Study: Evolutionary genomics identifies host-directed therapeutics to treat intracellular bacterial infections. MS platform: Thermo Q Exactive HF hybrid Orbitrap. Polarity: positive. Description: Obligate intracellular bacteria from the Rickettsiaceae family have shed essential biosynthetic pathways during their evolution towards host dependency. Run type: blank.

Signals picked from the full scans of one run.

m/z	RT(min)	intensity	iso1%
660.9530	12.48	1.4e5	-
498.3990	12.48	7.8e4	-
506.3326	12.49	1.8e5	-
250.1416	12.49	8.4e4	-
228.1959	12.49	8.2e4	-
567.5734	12.49	7.4e4	-
283.2744	12.49	7.1e4	-
493.4082	12.50	3.3e5	-
661.9522	12.50	1.6e5	-
336.3260	12.50	1.1e5	-
388.2687	12.50	1.0e5	-
332.3312	12.50	7.8e4	-
385.3064	12.50	7.8e4	-
528.4105	12.50	7.6e4	-
562.4023	12.50	2.6e5	-
541.4506	12.50	1.4e5	-
374.3629	12.50	1.0e5	-
340.2931	12.50	9.8e4	-
284.2948	12.50	8.2e4	-
460.3578	12.51	2.1e5	-
229.1090	12.51	1.8e5	-
608.5253	12.51	1.7e5	-
258.2791	12.51	1.2e5	-
249.1849	12.51	9.9e4	-
473.3740	12.51	9.0e4	-
542.4264	12.51	8.5e4	-
636.5564	12.52	3.5e5	-
471.4523	12.52	1.1e5	-
435.3947	12.52	1.1e5	-
645.4982	12.52	8.8e4	-
487.3937	12.53	3.1e5	-
394.2801	12.53	1.6e5	-
448.2905	12.53	1.4e5	-
481.4400	12.53	1.3e5	-
267.1954	12.53	1.1e5	-
736.0618	12.53	9.5e4	-
518.3688	12.53	8.3e4	-
334.1988	12.53	3.1e5	-
571.4610	12.53	2.2e5	-
508.4574	12.53	1.9e5	-
